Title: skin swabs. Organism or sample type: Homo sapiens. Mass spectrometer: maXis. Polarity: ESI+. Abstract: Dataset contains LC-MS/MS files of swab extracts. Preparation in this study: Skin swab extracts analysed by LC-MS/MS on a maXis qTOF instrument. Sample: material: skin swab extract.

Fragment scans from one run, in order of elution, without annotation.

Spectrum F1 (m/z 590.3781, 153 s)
107.045:0.04;
114.089:0.05;
129.105:0.05;
160.034:0.04;
169.139:0.05;
176.131:0.05;
207.135:0.04;
220.158:0.06;
229.141:0.06;
235.116:0.05;
238.110:0.05;
241.110:0.05;
264.182:0.12;
265.178:0.04;
285.156:0.04;
308.211:0.06;
327.079:0.05;
330.095:0.04;
330.264:0.04;
352.229:0.04;
396.267:0.05;
410.172:0.04;
484.309:0.04;
495.309:0.05;
555.274:0.05;
573.033:0.04;
577.926:0.04;
590.374:1.00

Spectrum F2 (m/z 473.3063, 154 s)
154.083:0.03;
174.111:0.23;
175.118:0.03;
218.139:0.62;
219.071:0.03;
219.141:0.05;
262.164:0.22;
263.166:0.03;
268.154:0.03;
301.136:0.03;
306.194:0.31;
307.191:0.08;
308.206:0.03;
317.188:0.03;
350.216:0.35;
351.181:0.03;
351.219:0.07;
394.243:0.08;
395.247:0.08;
415.247:0.04;
429.227:0.10;
436.177:0.04;
438.274:0.28;
455.266:0.04;
456.279:1.00;
457.283:0.28;
463.480:0.03;
471.357:0.05

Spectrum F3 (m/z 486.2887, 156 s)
116.072:0.04;
144.063:0.02;
160.095:0.16;
161.103:0.02;
204.121:0.24;
205.122:0.03;
220.153:0.08;
231.114:0.04;
248.151:0.27;
249.150:0.03;
264.179:0.05;
277.121:0.03;
292.179:0.19;
308.224:0.04;
328.187:0.02;
336.197:0.17;
380.224:0.16;
381.246:0.04;
414.274:0.04;
424.263:0.05;
425.238:0.02;
442.260:0.20;
458.299:0.09;
467.237:0.04;
468.291:0.02;
470.256:0.04;
484.054:0.03;
486.290:1.00

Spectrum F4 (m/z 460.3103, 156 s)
133.086:0.09;
175.108:0.02;
177.109:0.03;
209.091:0.02;
221.145:0.03;
243.143:0.02;
245.179:0.02;
248.149:0.02;
256.113:0.02;
280.134:0.02;
281.080:0.02;
294.178:0.02;
295.175:0.03;
330.119:0.02;
371.154:0.02;
373.255:0.02;
414.271:0.03;
415.254:0.37;
415.351:0.02;
416.216:0.02;
416.259:0.10;
417.256:0.02;
436.283:0.03;
442.267:0.27;
443.209:0.03;
443.273:0.03;
458.293:0.02;
460.312:1.00

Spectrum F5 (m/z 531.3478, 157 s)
129.102:0.03;
204.123:0.08;
205.122:0.04;
209.109:0.03;
220.137:0.04;
220.160:0.03;
234.128:0.03;
248.148:0.25;
249.148:0.04;
292.176:0.23;
336.201:0.22;
337.210:0.04;
380.222:0.11;
458.294:0.07;
468.292:0.04;
486.290:1.00;
486.388:0.04;
487.245:0.03;
487.298:0.27;
488.297:0.03;
497.858:0.03;
514.292:0.03;
516.306:0.13;
516.361:0.03;
517.303:0.03;
518.441:0.03;
528.251:0.03;
531.343:0.03

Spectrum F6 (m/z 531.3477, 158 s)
133.106:0.43;
147.076:0.32;
161.065:0.44;
176.134:0.44;
182.088:0.32;
185.089:0.81;
202.147:0.45;
209.132:0.40;
234.130:0.46;
248.156:0.47;
260.080:0.52;
278.155:0.66;
283.143:0.34;
292.174:1.00;
306.046:0.35;
322.204:0.35;
404.198:0.34;
410.246:0.38;
416.254:0.40;
459.263:0.41;
468.262:0.35;
469.293:0.37;
478.765:0.36;
486.289:0.99;
498.295:0.78;
516.304:0.97;
517.294:0.65;
529.415:0.39

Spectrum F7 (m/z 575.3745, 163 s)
160.099:0.05;
198.122:0.02;
204.127:0.08;
206.132:0.03;
248.149:0.14;
264.179:0.03;
292.177:0.25;
293.174:0.03;
323.184:0.02;
328.210:0.02;
336.200:0.14;
337.204:0.03;
380.229:0.14;
424.257:0.05;
476.245:0.02;
502.317:0.08;
503.321:0.03;
512.299:0.07;
520.903:0.02;
530.318:1.00;
531.320:0.19;
532.319:0.08;
532.442:0.02;
560.335:0.07;
561.334:0.03

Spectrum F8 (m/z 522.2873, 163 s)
102.053:0.20;
112.086:0.22;
114.032:0.21;
145.072:0.21;
159.115:0.19;
167.056:0.19;
170.072:0.19;
187.071:1.00;
189.099:0.20;
199.175:0.25;
255.159:0.29;
270.133:0.21;
290.042:0.21;
353.109:0.22;
396.150:0.51;
401.290:0.29;
428.457:0.28;
433.187:0.20;
435.181:0.25;
442.718:0.21;
445.250:0.77;
446.257:0.28;
448.243:0.19;
458.533:0.26;
474.262:0.34;
519.272:0.19;
519.324:0.51;
520.317:0.41

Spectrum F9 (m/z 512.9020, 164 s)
120.115:0.14;
141.068:0.15;
159.074:0.16;
201.085:0.21;
214.078:0.14;
223.120:0.15;
226.077:0.13;
227.061:0.13;
228.091:0.13;
247.101:0.12;
254.074:0.25;
274.109:0.19;
274.198:0.11;
275.104:0.20;
310.111:0.13;
321.128:0.12;
323.676:0.16;
354.219:0.11;
379.705:0.11;
389.234:0.15;
425.175:0.15;
445.253:1.00;
446.250:0.15;
480.241:0.20;
482.204:0.14;
489.878:0.12;
510.271:0.12;
511.276:0.24

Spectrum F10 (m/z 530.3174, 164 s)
84.046:0.34;
166.059:0.27;
167.081:0.25;
167.134:0.29;
175.116:0.23;
179.059:0.29;
188.090:0.25;
201.119:0.30;
248.142:0.33;
277.126:0.24;
281.164:0.31;
292.181:1.00;
293.171:0.32;
299.017:0.28;
302.105:0.23;
306.200:0.27;
336.222:0.27;
357.126:0.23;
380.075:0.24;
413.257:0.23;
443.219:0.25;
446.266:0.26;
473.212:0.34;
485.328:0.26;
511.603:0.23;
524.682:0.40;
525.206:0.39;
530.320:0.93

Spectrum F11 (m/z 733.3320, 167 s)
106.046:0.62;
173.055:0.76;
173.088:0.65;
203.066:0.63;
219.132:0.60;
244.089:0.72;
280.131:0.60;
287.087:0.60;
309.269:0.73;
398.662:0.65;
431.270:0.69;
446.254:0.75;
453.250:0.77;
467.258:0.79;
531.120:0.58;
574.291:0.60;
590.260:0.86;
592.907:0.74;
627.313:0.78;
645.313:0.92;
646.319:0.65;
646.359:0.60;
659.521:0.81;
693.499:1.00;
708.219:0.65;
724.838:0.74;
729.472:0.59;
730.084:0.60

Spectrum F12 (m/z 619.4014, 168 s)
84.043:0.05;
89.058:0.04;
114.054:0.04;
204.129:0.05;
210.983:0.04;
248.147:0.11;
254.115:0.05;
264.172:0.07;
274.942:0.04;
292.177:0.38;
293.174:0.07;
336.199:0.37;
337.198:0.08;
366.218:0.05;
373.957:0.05;
380.230:0.20;
382.251:0.04;
382.951:0.04;
424.222:0.06;
424.264:0.10;
521.292:0.05;
546.347:0.09;
561.268:0.04;
574.341:1.00;
575.350:0.32;
576.355:0.09;
604.353:0.10;
605.359:0.05

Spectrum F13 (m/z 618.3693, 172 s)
188.089:0.05;
196.105:0.04;
218.146:0.05;
248.153:0.10;
264.183:0.07;
272.939:0.04;
292.175:0.33;
293.183:0.10;
321.043:0.05;
321.228:0.04;
336.203:0.28;
337.208:0.11;
338.201:0.04;
350.179:0.07;
380.226:0.25;
405.961:0.04;
411.969:0.05;
424.252:0.25;
425.258:0.09;
455.455:0.04;
459.722:0.05;
468.275:0.15;
544.949:0.04;
574.353:0.06;
590.369:0.08;
591.389:0.08;
596.513:0.04;
618.372:1.00

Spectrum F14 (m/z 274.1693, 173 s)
133.073:0.87;
146.104:0.70;
233.069:0.78;
255.226:0.88;
257.103:1.00

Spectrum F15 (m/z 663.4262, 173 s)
157.056:0.06;
171.059:0.06;
204.122:0.08;
230.129:0.06;
248.149:0.19;
292.175:0.32;
336.205:0.34;
339.131:0.07;
343.971:0.07;
380.223:0.48;
381.232:0.16;
396.724:0.07;
424.259:0.27;
425.260:0.07;
456.702:0.06;
468.276:0.15;
469.298:0.07;
550.302:0.08;
556.332:0.10;
590.373:0.16;
599.627:0.06;
618.288:0.07;
618.365:1.00;
619.374:0.31;
620.379:0.10;
622.026:0.07;
648.379:0.16;
649.370:0.08

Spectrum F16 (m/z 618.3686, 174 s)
81.069:0.34;
136.074:0.43;
141.084:0.35;
143.083:0.37;
160.103:0.53;
171.112:0.48;
212.065:0.49;
229.122:0.38;
243.151:0.40;
254.921:0.40;
290.924:0.33;
292.168:0.94;
336.195:0.53;
380.220:0.70;
394.234:0.33;
414.122:0.39;
424.244:0.60;
425.265:0.51;
438.267:0.37;
454.348:0.42;
492.358:0.65;
540.019:0.72;
567.625:0.52;
571.321:0.33;
579.522:0.35;
585.102:0.46;
616.118:0.45;
618.378:1.00

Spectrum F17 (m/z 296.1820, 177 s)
87.041:0.15;
89.060:0.51;
107.971:0.12;
133.086:1.00;
159.100:0.04;
172.113:0.14;
177.108:0.51;
179.122:0.04;
221.135:0.32;
232.117:0.09;
239.242:0.10;
248.102:0.09;
249.112:0.08;
251.186:0.07;
260.062:0.09;
265.209:0.12;
284.164:0.05

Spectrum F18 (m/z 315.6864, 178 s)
89.063:0.71;
133.083:1.00;
144.077:0.78;
158.082:0.68;
181.084:0.56;
195.062:0.29;
196.084:0.63;
219.119:0.81;
221.142:0.43;
228.162:0.78;
235.139:0.63;
250.125:0.84;
253.144:0.32;
285.158:0.63;
293.143:0.51;
293.951:0.44

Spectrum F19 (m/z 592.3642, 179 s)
113.059:0.16;
130.048:0.18;
133.089:0.30;
199.069:0.13;
248.182:0.14;
285.148:0.13;
293.149:0.14;
301.169:0.13;
338.214:0.32;
351.218:0.16;
353.222:0.14;
367.256:0.14;
381.223:0.27;
387.173:0.13;
421.282:0.14;
424.785:0.13;
426.270:0.17;
490.515:0.15;
528.263:0.16;
529.351:0.14;
547.331:0.19;
569.782:0.13;
574.284:0.13;
575.316:0.26;
577.328:0.14;
580.335:0.14;
589.412:1.00;
590.415:0.34

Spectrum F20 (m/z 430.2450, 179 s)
115.039:0.25;
144.061:0.30;
187.067:0.14;
191.091:0.16;
205.050:0.15;
209.071:0.15;
216.124:0.77;
225.110:0.15;
228.120:0.64;
233.147:0.14;
242.072:0.16;
252.060:0.17;
274.032:0.25;
277.106:0.15;
296.161:0.16;
307.032:0.20;
362.244:0.25;
375.149:0.26;
380.056:0.17;
381.247:0.16;
386.215:0.20;
391.152:0.26;
392.232:0.18;
401.210:0.22;
409.080:0.10;
428.240:0.16;
428.299:0.43;
430.243:1.00

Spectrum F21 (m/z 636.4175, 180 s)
103.077:0.36;
110.074:0.45;
133.087:0.57;
136.080:0.46;
147.100:0.38;
159.088:0.49;
177.114:1.00;
185.129:0.37;
205.108:0.35;
216.128:0.35;
233.102:0.31;
254.114:0.42;
302.004:0.35;
309.189:0.34;
310.203:0.38;
344.104:0.31;
352.125:0.33;
367.202:0.31;
401.109:0.34;
500.712:0.32;
520.254:0.35;
542.281:0.40;
546.281:0.56;
550.823:0.42;
562.190:0.34;
569.298:0.49;
594.322:0.43;
634.856:0.33

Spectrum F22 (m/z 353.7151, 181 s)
89.062:0.34;
130.084:0.33;
133.083:0.93;
142.935:0.36;
147.057:0.37;
159.094:0.34;
174.996:0.38;
186.112:0.38;
190.051:0.31;
199.123:0.33;
204.124:0.43;
239.142:0.33;
243.033:0.32;
248.150:0.45;
249.155:0.36;
251.076:0.50;
263.141:0.37;
265.124:0.37;
274.870:0.31;
285.060:0.40;
292.169:0.36;
293.183:0.80;
307.167:0.33;
335.138:0.44;
336.142:0.46;
336.206:1.00;
337.271:0.36;
352.191:0.47

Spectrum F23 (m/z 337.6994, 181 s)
89.060:1.00;
133.085:1.00;
134.089:0.12;
135.099:0.24;
166.097:0.14;
175.095:0.11;
178.114:0.15;
188.104:0.15;
210.116:0.35;
220.150:0.13;
221.139:0.12;
233.068:0.17;
244.154:0.11;
254.139:0.14;
258.135:0.10;
263.160:0.09;
264.165:0.13;
265.179:0.10;
271.134:0.12;
275.175:0.12;
286.142:0.12;
299.051:0.15;
306.189:0.11;
307.190:0.12;
313.203:0.10;
319.197:0.18;
329.185:0.55;
329.692:0.40

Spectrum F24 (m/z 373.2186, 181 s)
89.057:0.22;
129.056:0.15;
131.001:0.15;
133.084:0.21;
181.069:0.20;
199.098:0.25;
207.050:0.17;
229.082:0.19;
249.146:0.18;
251.081:0.16;
271.148:0.13;
279.168:0.21;
292.183:0.14;
293.046:0.19;
305.149:0.16;
328.656:0.22;
336.208:0.20;
339.170:0.21;
348.664:0.13;
349.160:0.15;
349.183:0.26;
351.020:0.18;
353.713:0.17;
354.212:0.14;
355.073:0.15;
355.237:0.13;
364.711:1.00;
365.200:0.24

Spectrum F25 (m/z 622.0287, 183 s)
135.048:0.04;
155.082:0.04;
159.071:0.05;
226.911:0.03;
228.123:0.06;
229.124:0.04;
244.923:0.05;
246.917:0.04;
260.069:0.04;
267.939:0.03;
285.952:0.04;
289.937:0.06;
291.942:0.05;
327.204:0.03;
351.952:0.04;
364.195:0.04;
399.193:0.04;
408.252:0.04;
414.962:0.03;
477.989:0.11;
521.221:0.03;
540.016:0.07;
546.747:0.03;
558.018:0.05;
597.309:0.04;
606.313:0.03;
619.311:0.06;
622.030:1.00

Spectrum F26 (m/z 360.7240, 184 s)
89.079:0.30;
114.089:0.31;
132.102:0.36;
133.085:0.43;
155.063:0.36;
183.108:0.28;
184.124:0.27;
207.138:0.27;
215.091:0.29;
217.104:0.25;
218.139:0.41;
237.134:0.26;
239.147:0.36;
258.926:0.28;
262.160:0.28;
264.184:0.27;
298.892:0.25;
304.177:0.27;
306.199:0.62;
307.206:0.26;
315.166:0.37;
325.067:0.29;
329.698:0.24;
337.169:0.24;
343.198:0.27;
350.219:1.00;
351.196:0.60;
359.180:0.48

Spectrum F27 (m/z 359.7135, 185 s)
89.059:0.65;
89.104:0.13;
93.067:0.08;
133.086:1.00;
134.092:0.22;
155.111:0.10;
163.077:0.11;
177.111:0.29;
199.096:0.10;
201.102:0.17;
210.114:0.39;
221.138:0.12;
230.148:0.15;
232.127:0.61;
234.074:0.15;
254.132:0.09;
265.160:0.19;
276.157:0.09;
298.167:0.13;
306.201:0.26;
315.152:0.09;
327.190:0.09;
340.713:0.19;
350.220:0.22;
351.203:0.62;
351.704:0.34

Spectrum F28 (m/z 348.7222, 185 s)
87.042:0.13;
89.059:0.89;
90.060:0.11;
91.082:0.11;
113.065:0.11;
124.080:0.21;
133.086:1.00;
155.100:0.19;
171.132:0.09;
177.112:0.71;
197.072:0.18;
210.116:0.09;
212.211:0.18;
216.957:0.11;
221.136:0.26;
228.118:0.10;
228.152:0.10;
241.087:0.11;
251.154:0.11;
254.146:0.14;
262.170:0.11;
275.153:0.16;
280.152:0.15;
302.219:0.18;
309.181:0.10;
313.069:0.09;
340.213:0.40;
347.187:0.13

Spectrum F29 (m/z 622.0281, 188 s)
84.044:0.04;
129.091:0.04;
136.076:0.04;
164.918:0.05;
192.064:0.04;
210.164:0.04;
242.181:0.04;
244.136:0.04;
246.919:0.07;
248.915:0.05;
269.919:0.05;
289.938:0.04;
311.932:0.04;
320.202:0.04;
331.951:0.08;
393.975:0.05;
401.167:0.05;
413.971:0.07;
431.140:0.06;
432.189:0.17;
433.189:0.05;
434.185:0.05;
437.136:0.04;
448.077:0.04;
477.985:0.07;
540.007:0.13;
620.381:0.04;
622.032:1.00

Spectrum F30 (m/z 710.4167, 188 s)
105.048:0.12;
199.110:0.13;
246.085:0.11;
270.960:0.11;
294.140:0.20;
294.207:0.12;
343.098:0.11;
348.202:0.13;
351.161:0.10;
453.243:0.12;
459.276:0.10;
464.206:0.16;
498.233:0.12;
532.779:0.12;
551.800:0.11;
558.211:0.14;
610.281:0.10;
628.319:0.10;
632.387:0.13;
678.706:0.17;
678.904:0.12;
689.229:0.15;
691.303:0.13;
693.375:0.23;
693.432:0.11;
694.343:0.10;
708.331:0.11;
710.410:1.00

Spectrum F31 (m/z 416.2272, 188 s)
89.060:0.33;
97.062:0.15;
181.120:0.11;
211.049:0.12;
226.122:0.12;
227.103:0.13;
228.119:1.00;
236.074:0.11;
245.059:0.11;
245.192:0.12;
246.173:0.11;
283.176:0.10;
286.093:0.13;
286.178:0.11;
333.697:0.10;
337.197:0.11;
349.183:0.15;
352.229:0.10;
368.996:0.12;
380.222:0.24;
384.758:0.11;
396.258:0.22;
397.745:0.12;
400.194:0.11;
407.762:0.22;
408.729:0.28;
409.733:0.12;
414.260:0.19

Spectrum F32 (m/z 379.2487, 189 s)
89.059:0.43;
133.084:1.00;
177.110:0.63;
187.134:0.08;
195.115:0.11;
199.127:0.18;
209.092:0.10;
210.116:0.14;
221.137:0.35;
259.088:0.11;
261.818:0.08;
287.166:0.14;
303.150:0.09;
303.677:0.17;
319.198:0.07;
320.203:0.08;
327.204:0.10;
331.178:0.08;
351.193:0.11;
359.191:0.08;
362.225:0.54;
362.720:0.22;
363.726:0.11;
373.195:0.11;
373.213:0.16;
373.711:0.08;
376.773:0.10;
377.195:0.14

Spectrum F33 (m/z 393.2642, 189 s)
89.059:0.85;
99.897:0.34;
133.087:0.96;
139.051:0.57;
150.027:1.00;
158.046:0.73;
176.094:0.71;
186.052:0.39;
203.148:0.73;
204.897:0.62;
214.098:0.81;
217.126:0.30;
221.137:0.59;
221.177:0.57;
243.029:0.66;
243.292:0.33;
244.203:0.45;
262.136:0.57;
263.054:0.43;
338.147:0.40;
346.968:0.49;
353.214:0.62;
358.182:0.51;
359.212:0.74;
362.207:0.84;
373.194:0.27;
381.075:0.68;
391.696:0.67

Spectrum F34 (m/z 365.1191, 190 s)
89.056:0.18;
128.106:0.16;
130.069:0.17;
131.066:0.20;
133.091:0.20;
133.110:0.09;
135.091:0.12;
143.074:0.21;
171.112:0.14;
175.111:0.20;
177.113:0.19;
189.048:0.16;
189.096:0.20;
189.156:0.16;
195.054:0.15;
222.144:0.22;
223.101:0.16;
243.130:0.09;
244.137:0.14;
247.062:0.14;
264.130:0.13;
274.095:0.15;
307.138:0.09;
321.199:0.05;
321.672:0.15;
347.218:0.03;
365.120:1.00

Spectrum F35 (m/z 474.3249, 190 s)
103.072:0.11;
133.087:0.13;
147.100:0.12;
157.099:0.13;
191.129:0.10;
200.109:0.11;
214.076:0.13;
226.118:0.14;
242.146:0.13;
245.079:0.11;
249.172:0.15;
250.171:0.15;
253.164:0.22;
269.128:0.38;
273.204:0.11;
277.103:0.13;
282.834:0.13;
297.200:0.15;
326.153:0.11;
341.213:0.11;
367.103:0.10;
386.256:0.12;
400.282:0.11;
440.273:0.11;
457.300:1.00;
457.345:0.12;
458.296:0.12;
474.329:0.81

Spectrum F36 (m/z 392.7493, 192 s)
89.058:0.67;
102.070:0.06;
114.139:0.06;
117.095:0.07;
133.084:1.00;
134.103:0.06;
142.029:0.05;
164.106:0.07;
166.090:0.06;
175.097:0.10;
177.109:0.72;
199.132:0.10;
201.110:0.05;
218.143:0.06;
221.138:0.53;
235.059:0.06;
243.154:0.19;
262.157:0.07;
263.152:0.06;
266.163:0.06;
351.183:0.06;
373.043:0.06;
376.236:0.07;
384.230:0.31;
384.736:0.10;
385.236:0.10;
391.202:0.07;
391.229:0.10

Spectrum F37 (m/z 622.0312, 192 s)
173.122:0.05;
200.111:0.06;
221.145:0.04;
229.928:0.04;
243.131:0.04;
247.932:0.04;
254.938:0.03;
289.960:0.05;
299.224:0.04;
307.219:0.04;
352.947:0.04;
365.106:0.05;
379.688:0.03;
383.226:0.04;
393.970:0.04;
395.985:0.03;
437.186:0.04;
456.726:0.04;
475.986:0.05;
477.976:0.06;
481.196:0.03;
497.154:0.04;
557.515:0.05;
600.893:0.06;
610.832:0.04;
619.281:0.03;
620.431:0.04;
622.034:1.00

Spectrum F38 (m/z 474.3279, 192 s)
89.057:0.25;
103.075:0.18;
129.101:0.20;
131.086:0.21;
133.084:0.64;
205.144:0.11;
235.150:0.17;
243.123:0.10;
253.166:0.14;
258.125:0.12;
267.172:0.22;
277.168:0.12;
279.186:0.11;
283.176:0.12;
307.202:0.21;
312.208:0.20;
343.120:0.13;
416.004:0.12;
417.237:0.24;
421.141:0.13;
423.229:0.12;
456.286:0.20;
457.297:1.00;
458.309:0.10;
468.335:0.12;
471.115:0.10;
472.210:0.12;
472.312:0.23

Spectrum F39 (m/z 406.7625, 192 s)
87.041:0.08;
89.057:0.54;
103.075:0.12;
112.074:0.11;
129.052:0.13;
131.067:0.14;
133.087:0.25;
175.097:0.07;
221.138:0.19;
228.125:0.15;
228.165:0.05;
235.084:0.15;
247.131:0.14;
265.160:0.08;
275.137:0.13;
284.939:0.09;
296.174:0.07;
313.039:0.14;
341.010:0.07;
353.211:0.07;
371.234:0.07;
377.057:0.09;
378.259:0.05;
390.149:0.06;
390.198:0.10;
404.142:0.08;
405.245:1.00

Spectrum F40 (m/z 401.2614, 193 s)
87.042:0.18;
89.057:0.29;
103.044:0.29;
103.075:0.14;
116.078:0.15;
133.087:0.17;
134.087:0.14;
140.032:0.18;
147.093:0.17;
160.092:0.16;
165.113:0.15;
168.102:0.15;
177.114:0.43;
179.109:0.13;
205.159:0.16;
207.127:0.32;
235.126:0.14;
243.147:0.18;
265.169:0.18;
287.171:0.21;
337.216:0.16;
340.096:0.15;
351.229:0.14;
353.234:0.14;
362.717:0.15;
383.267:1.00;
393.752:0.23;
397.268:0.18

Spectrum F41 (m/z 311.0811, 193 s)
156.010:0.09;
170.057:0.29;
183.101:0.04;
183.206:0.08;
212.083:0.16;
213.123:0.07;
218.024:0.56;
220.092:0.14;
229.046:0.07;
236.031:0.09;
249.148:0.10;
267.098:0.09;
270.219:0.12;
277.100:0.08;
279.065:0.08;
292.132:0.07;
305.130:0.09;
311.080:1.00

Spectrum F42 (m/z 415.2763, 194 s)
87.044:0.28;
89.058:0.53;
89.079:0.24;
91.054:0.23;
131.079:0.20;
133.086:0.73;
134.075:0.21;
134.093:0.25;
145.017:0.25;
155.101:0.45;
159.080:0.31;
166.089:0.22;
175.106:0.22;
177.114:1.00;
194.074:0.18;
221.144:0.21;
228.112:0.23;
243.161:0.16;
245.138:0.14;
268.164:0.16;
298.155:0.23;
309.185:0.21;
335.230:0.16;
363.224:0.33;
396.156:0.21;
397.240:0.18;
402.113:0.14;
413.195:0.45

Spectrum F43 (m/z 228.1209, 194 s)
100.953:0.17;
129.079:0.07;
173.135:0.17;
184.168:1.00;
186.980:0.18;
211.134:0.15;
228.118:1.00

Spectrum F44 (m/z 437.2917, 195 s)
116.005:0.48;
133.083:1.00;
134.086:0.42;
175.106:0.56;
176.113:0.51;
220.130:0.64;
221.140:0.31;
222.137:0.65;
228.116:0.69;
245.151:0.39;
262.102:0.60;
286.128:0.70;
298.074:0.52;
301.182:0.63;
306.194:0.38;
314.962:0.48;
327.206:0.44;
353.238:0.56;
397.241:0.69;
417.140:0.50;
418.228:0.35;
428.779:0.72;
429.061:0.57;
434.223:0.34;
435.098:0.34

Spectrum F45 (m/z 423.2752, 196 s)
87.042:0.16;
89.056:0.50;
103.076:0.22;
133.084:1.00;
134.099:0.22;
177.111:0.74;
189.118:0.20;
199.133:0.17;
210.120:0.25;
232.129:0.18;
239.146:0.23;
243.153:0.16;
245.127:0.15;
264.150:0.17;
271.200:0.19;
283.183:0.18;
289.142:0.15;
303.047:0.17;
310.194:0.19;
364.207:0.21;
375.236:0.20;
387.227:0.16;
406.252:0.89;
406.745:0.41;
414.767:0.37;
415.214:0.23;
417.242:0.17;
421.217:0.17

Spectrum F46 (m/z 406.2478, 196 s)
89.058:1.00;
103.039:0.16;
114.092:0.16;
117.092:0.24;
120.082:0.19;
133.088:0.81;
134.093:0.23;
146.092:0.45;
155.099:0.19;
177.110:0.59;
178.113:0.17;
193.047:0.82;
199.125:0.20;
221.140:0.45;
231.053:0.20;
239.084:0.15;
239.148:0.16;
241.072:0.15;
265.174:0.28;
273.072:0.18;
286.177:0.22;
288.120:0.19;
299.164:0.19;
353.220:0.15;
359.209:0.16;
388.166:0.45;
389.171:0.15;
403.225:0.17

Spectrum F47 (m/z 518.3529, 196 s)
86.098:0.18;
103.093:0.20;
111.080:0.18;
114.091:0.17;
133.082:0.39;
177.108:0.36;
228.959:0.14;
229.085:0.14;
240.147:0.16;
277.142:0.17;
304.213:0.28;
320.143:0.20;
320.689:0.15;
333.063:0.18;
352.989:0.15;
370.230:0.13;
393.277:0.13;
418.172:0.14;
458.326:0.15;
463.133:0.21;
499.323:0.14;
501.333:0.86;
502.236:0.20;
502.328:0.26;
510.139:0.18;
513.778:0.15;
516.342:0.19;
518.353:1.00

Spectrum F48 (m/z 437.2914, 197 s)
89.060:0.77;
91.070:0.14;
113.057:0.13;
133.085:1.00;
134.092:0.26;
155.103:0.18;
163.116:0.13;
175.098:0.13;
176.112:0.20;
177.112:0.39;
191.084:0.13;
199.124:0.21;
221.137:0.28;
265.166:0.23;
274.176:0.17;
283.131:0.16;
289.178:0.13;
309.186:0.36;
368.238:0.13;
383.242:0.13;
384.233:0.14;
414.755:0.13;
416.154:0.15;
428.262:0.23;
431.876:0.17;
435.217:0.78;
435.714:0.38;
435.751:0.22

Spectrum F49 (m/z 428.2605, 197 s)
89.059:0.48;
103.037:0.06;
103.077:0.13;
124.078:0.09;
131.065:0.05;
132.073:0.06;
133.087:1.00;
134.083:0.05;
155.096:0.11;
177.111:0.50;
178.118:0.07;
199.123:0.07;
203.117:0.05;
203.140:0.06;
205.148:0.05;
219.120:0.07;
221.139:0.43;
231.052:0.06;
239.146:0.11;
251.147:0.10;
265.156:0.07;
311.203:0.05;
323.170:0.06;
353.209:0.08;
383.275:0.05;
393.220:0.08;
397.249:0.05;
413.228:0.06

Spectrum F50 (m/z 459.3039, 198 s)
89.059:0.53;
114.093:0.23;
115.096:0.38;
131.070:0.24;
133.087:1.00;
134.104:0.21;
153.063:0.21;
155.098:0.20;
174.954:0.27;
177.112:0.29;
193.084:0.27;
198.864:0.21;
221.141:0.23;
223.166:0.20;
233.083:0.23;
255.064:0.34;
286.862:0.19;
291.104:0.25;
303.125:0.20;
307.694:0.29;
355.010:0.27;
356.153:0.22;
408.221:0.19;
419.207:0.23;
423.131:0.23;
450.239:0.20;
450.786:0.73;
451.308:0.26

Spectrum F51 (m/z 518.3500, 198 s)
101.062:0.50;
131.067:0.25;
133.083:0.33;
173.135:0.37;
191.091:0.52;
216.066:0.24;
227.151:0.26;
228.115:0.29;
228.166:0.26;
235.115:0.26;
235.157:0.28;
261.140:0.28;
265.150:0.40;
287.188:0.28;
375.215:0.25;
392.834:0.26;
402.742:0.33;
413.272:0.25;
459.225:0.35;
474.271:0.44;
483.282:0.34;
492.135:0.33;
501.350:0.67;
502.222:0.28;
502.253:0.34;
509.253:0.25;
516.739:0.33;
518.352:1.00
